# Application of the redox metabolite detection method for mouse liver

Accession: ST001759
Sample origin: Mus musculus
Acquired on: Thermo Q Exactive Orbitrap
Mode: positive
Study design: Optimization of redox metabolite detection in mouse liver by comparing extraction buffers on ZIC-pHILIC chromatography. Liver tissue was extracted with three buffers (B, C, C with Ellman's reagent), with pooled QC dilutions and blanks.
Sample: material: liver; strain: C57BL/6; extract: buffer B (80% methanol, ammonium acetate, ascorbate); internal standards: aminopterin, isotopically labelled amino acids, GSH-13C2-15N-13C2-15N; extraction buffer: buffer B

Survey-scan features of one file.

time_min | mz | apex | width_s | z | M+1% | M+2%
5.73 | 202.071 | 4.1e4 | 10 | - | - | -
5.73 | 237.169 | 3.6e4 | 11 | - | - | -
5.75 | 85.028 | 2.5e5 | 6 | - | - | -
5.75 | 173.165 | 6.9e4 | 197 | - | - | -
5.75 | 184.061 | 6.3e4 | 13 | - | - | -
5.75 | 222.043 | 5.4e4 | 15 | - | - | -
5.75 | 611.184 | 3.9e4 | 139 | - | - | -
5.75 | 215.102 | 3.7e4 | 29 | - | - | -
5.75 | 185.092 | 3.4e4 | 18 | - | - | -
5.75 | 426.209 | 2.9e4 | 12 | - | - | -
5.78 | 455.162 | 1.2e5 | 15 | - | - | -
5.78 | 116.071 | 1.1e5 | 19 | - | - | -
5.78 | 76.076 | 8.1e4 | 18 | - | - | -
5.78 | 233.113 | 7.5e4 | 15 | - | - | -
5.78 | 204.157 | 7.4e4 | 13 | - | - | -
5.78 | 152.071 | 5.5e4 | 20 | - | - | -
5.78 | 236.060 | 5.4e4 | 30 | - | - | -
5.78 | 121.040 | 5.0e4 | 90 | - | - | -
5.78 | 167.107 | 4.5e4 | 24 | - | - | -
5.78 | 206.040 | 4.4e4 | 13 | - | - | -
5.78 | 115.112 | 4.3e4 | 163 | - | - | -
5.78 | 332.999 | 3.6e4 | 48 | - | - | -
5.78 | 234.149 | 3.6e4 | 24 | - | - | -
5.80 | 392.287 | 1.3e5 | 193 | - | - | -
5.80 | 204.105 | 7.7e4 | 12 | - | - | -
5.80 | 141.091 | 4.4e4 | 119 | - | - | -
5.80 | 327.141 | 4.3e4 | 13 | - | - | -
5.80 | 685.202 | 3.8e4 | 9 | - | - | -
5.80 | 535.265 | 3.7e4 | 10 | - | - | -
5.80 | 180.077 | 3.1e4 | 12 | - | - | -
5.85 | 204.044 | 1.7e5 | 15 | - | - | -
5.85 | 204.107 | 1.5e5 | 18 | - | - | -
5.85 | 371.315 | 1.3e5 | 349 | - | - | -
5.85 | 400.305 | 5.5e4 | 152 | - | - | -
5.85 | 556.441 | 5.0e4 | 185 | - | - | -
5.88 | 145.049 | 2.6e5 | 18 | - | - | -
5.88 | 342.177 | 1.5e5 | 21 | - | - | -
5.88 | 292.066 | 1.1e5 | 12 | - | - | -
5.88 | 188.092 | 7.1e4 | 16 | - | - | -
5.88 | 174.112 | 6.7e4 | 21 | - | - | -
5.88 | 395.043 | 6.2e4 | 19 | - | - | -
5.88 | 139.053 | 5.5e4 | 9 | - | - | -
5.88 | 280.162 | 4.3e4 | 16 | - | - | -
5.88 | 463.147 | 3.9e4 | 105 | - | - | -
5.90 | 186.112 | 1.2e5 | 25 | - | - | -
5.90 | 373.061 | 1.0e5 | 27 | - | - | -
5.90 | 394.353 | 9.3e4 | 275 | - | - | -
5.90 | 304.248 | 8.5e4 | 7 | - | - | -
5.90 | 357.187 | 7.7e4 | 18 | - | - | -
5.90 | 852.177 | 7.4e4 | 19 | - | - | -
5.90 | 335.033 | 6.4e4 | 18 | - | - | -
5.93 | 332.096 | 2.6e5 | 28 | - | - | -
5.93 | 305.268 | 6.4e4 | 18 | - | - | -
5.93 | 202.991 | 6.0e4 | 13 | - | - | -
5.95 | 537.168 | 2.8e5 | 19 | - | - | -
5.95 | 359.103 | 2.3e5 | 19 | - | - | -
5.95 | 204.200 | 1.8e5 | 21 | - | - | -
5.95 | 270.084 | 1.3e5 | 24 | - | - | -
5.95 | 664.462 | 9.7e4 | 99 | - | - | -
5.95 | 172.170 | 7.9e4 | 260 | - | - | -
5.95 | 372.066 | 7.5e4 | 211 | - | - | -
5.95 | 209.154 | 7.1e4 | 220 | - | - | -
5.98 | 497.133 | 1.5e5 | 21 | - | - | -
5.98 | 102.091 | 1.2e5 | 13 | - | - | -
5.98 | 322.295 | 1.1e5 | 36 | - | - | -
5.98 | 92.110 | 1.0e5 | 16 | - | - | -
5.98 | 329.025 | 9.8e4 | 19 | - | - | -
5.98 | 119.035 | 8.5e4 | 18 | - | - | -
5.98 | 98.984 | 6.9e4 | 231 | - | - | -
6.00 | 408.148 | 8.6e4 | 16 | - | - | -
6.03 | 205.121 | 1.4e5 | 13 | - | - | -
6.03 | 252.997 | 1.3e5 | 54 | - | - | -
6.03 | 156.042 | 1.2e5 | 15 | - | - | -
6.03 | 444.331 | 8.0e4 | 34 | - | - | -
6.05 | 415.211 | 1.2e5 | 110 | - | - | -
6.08 | 104.053 | 1.8e5 | 16 | - | - | -
6.08 | 610.183 | 1.1e5 | 37 | - | - | -
6.08 | 86.060 | 6.0e4 | 51 | - | - | -
6.10 | 84.044 | 1.2e5 | 21 | - | - | -
6.10 | 479.149 | 1.0e5 | 18 | - | - | -
6.10 | 473.177 | 9.7e4 | 13 | - | - | -
6.10 | 488.300 | 7.6e4 | 18 | - | - | -
6.10 | 191.175 | 7.4e4 | 13 | - | - | -
6.10 | 877.800 | 5.6e4 | 18 | - | - | -
6.13 | 131.053 | 1.1e5 | 22 | - | - | -
6.13 | 482.405 | 1.1e5 | 36 | - | - | -
6.13 | 171.100 | 9.2e4 | 27 | - | - | -
6.13 | 233.051 | 8.6e4 | 15 | - | - | -
6.13 | 512.415 | 8.2e4 | 34 | - | - | -
6.13 | 538.164 | 7.0e4 | 42 | - | - | -
6.15 | 118.098 | 2.9e5 | 18 | - | - | -
6.15 | 102.055 | 1.2e5 | 9 | - | - | -
6.15 | 118.066 | 1.1e5 | 18 | - | - | -
6.15 | 205.086 | 1.1e5 | 30 | - | - | -
6.15 | 424.363 | 1.0e5 | 21 | - | - | -
6.18 | 438.379 | 1.3e5 | 205 | - | - | -
6.18 | 365.228 | 1.1e5 | 9 | - | - | -
6.18 | 159.092 | 9.3e4 | 24 | - | - | -
6.18 | 570.456 | 6.0e4 | 13 | - | - | -
6.20 | 171.076 | 2.6e5 | 19 | - | - | -
6.20 | 129.066 | 2.3e5 | 15 | - | - | -
6.20 | 227.043 | 1.3e5 | 16 | - | - | -
6.20 | 146.060 | 1.2e5 | 21 | - | - | -
6.20 | 176.139 | 1.2e5 | 30 | - | - | -
6.20 | 243.053 | 1.1e5 | 16 | - | - | -
6.20 | 143.082 | 7.5e4 | 12 | - | - | -
6.20 | 249.146 | 6.0e4 | 13 | - | - | -
6.23 | 118.103 | 2.2e5 | 18 | - | - | -
6.23 | 620.436 | 1.3e5 | 254 | - | - | -
6.23 | 147.076 | 9.4e4 | 21 | - | - | -
6.23 | 144.081 | 8.6e4 | 12 | - | - | -
6.23 | 472.339 | 6.7e4 | 7 | - | - | -
6.23 | 400.305 | 5.6e4 | 13 | - | - | -
6.23 | 336.311 | 5.4e4 | 84 | - | - | -
6.23 | 448.350 | 4.1e4 | 9 | - | - | -
6.25 | 249.061 | 1.8e5 | 21 | - | - | -
6.25 | 118.053 | 1.4e5 | 12 | - | - | -
6.25 | 227.079 | 1.2e5 | 13 | - | - | -
6.25 | 170.970 | 9.7e4 | 15 | - | - | -
6.25 | 580.323 | 5.3e4 | 7 | - | - | -
6.25 | 179.064 | 4.7e4 | 51 | - | - | -
6.25 | 226.159 | 4.3e4 | 93 | - | - | -
6.28 | 209.154 | 5.4e4 | 105 | - | - | -
6.28 | 190.050 | 4.7e4 | 96 | - | - | -
6.30 | 248.136 | 9.7e4 | 15 | - | - | -
6.30 | 526.431 | 7.9e4 | 35 | - | - | -
6.30 | 173.165 | 7.0e4 | 68 | - | - | -
6.30 | 85.028 | 5.6e4 | 9 | - | - | -
6.30 | 289.273 | 5.3e4 | 102 | - | - | -
6.30 | 185.092 | 4.1e4 | 14 | - | - | -
6.30 | 240.078 | 3.6e4 | 21 | - | - | -
6.30 | 878.813 | 3.3e4 | 45 | - | - | -
6.30 | 404.236 | 3.0e4 | 32 | - | - | -
6.33 | 254.985 | 1.2e5 | 22 | - | - | -
6.33 | 319.136 | 9.6e4 | 18 | - | - | -
6.33 | 372.066 | 7.5e4 | 38 | - | - | -
6.33 | 98.984 | 6.1e4 | 77 | - | - | -
6.33 | 408.368 | 5.7e4 | 9 | - | - | -
6.33 | 374.063 | 5.6e4 | 35 | - | - | -
6.33 | 214.180 | 5.4e4 | 120 | - | - | -
6.33 | 114.055 | 4.2e4 | 26 | - | - | -
6.33 | 432.238 | 4.1e4 | 96 | - | - | -
6.33 | 471.105 | 4.1e4 | 90 | - | - | -
6.33 | 99.055 | 4.0e4 | 38 | - | - | -
6.33 | 355.116 | 3.8e4 | 59 | - | - | -
6.33 | 612.182 | 3.6e4 | 12 | - | - | -
6.33 | 535.265 | 3.5e4 | 26 | - | - | -
6.33 | 154.086 | 2.7e4 | 18 | - | - | -
6.35 | 248.163 | 8.0e4 | 12 | - | - | -
6.35 | 203.103 | 5.6e4 | 15 | - | - | -
6.35 | 611.183 | 4.6e4 | 152 | - | - | -
6.35 | 220.133 | 3.2e4 | 9 | - | - | -
6.35 | 238.180 | 3.1e4 | 30 | - | - | -
6.35 | 284.294 | 2.9e4 | 8 | - | - | -
6.35 | 159.149 | 2.8e4 | 26 | - | - | -
6.38 | 316.175 | 1.3e5 | 18 | - | - | -
6.38 | 362.217 | 4.2e4 | 15 | - | - | -
6.38 | 337.144 | 3.4e4 | 21 | - | - | -
6.38 | 306.300 | 3.1e4 | 14 | - | - | -
6.40 | 210.196 | 3.8e4 | 44 | - | - | -
6.40 | 332.999 | 2.6e4 | 26 | - | - | -
6.40 | 124.059 | 2.6e4 | 42 | - | - | -
6.43 | 176.128 | 7.8e4 | 20 | - | - | -
6.43 | 159.076 | 4.4e4 | 23 | - | - | -
6.43 | 822.752 | 2.6e4 | 23 | - | - | -
6.43 | 144.175 | 2.4e4 | 23 | - | - | -
6.45 | 295.128 | 1.5e5 | 21 | 1 | 18 | -
6.45 | 218.113 | 1.0e5 | 21 | - | - | -
6.45 | 138.060 | 4.4e4 | 11 | - | - | -
6.45 | 556.441 | 4.3e4 | 65 | - | - | -
6.45 | 274.910 | 4.0e4 | 32 | - | - | -
6.45 | 372.319 | 2.5e4 | 12 | - | - | -
6.48 | 201.087 | 1.1e5 | 24 | - | - | -
6.48 | 839.166 | 5.1e4 | 26 | - | - | -
6.48 | 214.191 | 5.0e4 | 48 | - | - | -
6.48 | 549.413 | 3.7e4 | 87 | - | - | -
6.48 | 340.268 | 3.3e4 | 17 | - | - | -
6.48 | 222.113 | 3.2e4 | 15 | - | - | -
6.48 | 242.284 | 2.6e4 | 9 | - | - | -
6.50 | 408.272 | 6.6e4 | 151 | - | - | -
6.50 | 411.179 | 2.9e4 | 20 | - | - | -
6.53 | 138.061 | 4.8e4 | 17 | - | - | -
6.53 | 168.946 | 4.3e4 | 56 | - | - | -
6.53 | 244.933 | 4.3e4 | 53 | - | - | -
6.53 | 162.113 | 3.8e4 | 39 | - | - | -
6.53 | 196.126 | 3.6e4 | 14 | - | - | -
6.53 | 448.350 | 3.0e4 | 12 | - | - | -
6.53 | 127.075 | 2.6e4 | 17 | - | - | -
6.55 | 838.163 | 1.9e5 | 26 | - | - | -
6.55 | 266.075 | 1.3e5 | 23 | - | - | -
6.55 | 234.918 | 7.0e4 | 42 | - | - | -
6.55 | 850.782 | 3.0e4 | 21 | - | - | -
6.55 | 860.140 | 2.7e4 | 12 | - | - | -
6.58 | 244.093 | 1.7e5 | 21 | - | - | -
6.58 | 112.051 | 1.4e5 | 21 | - | - | -
6.58 | 204.087 | 1.3e5 | 101 | - | - | -
6.58 | 111.055 | 8.7e4 | 21 | - | - | -
6.58 | 198.113 | 4.1e4 | 47 | - | - | -
6.58 | 141.066 | 4.0e4 | 41 | - | - | -
6.58 | 174.112 | 3.7e4 | 32 | - | - | -
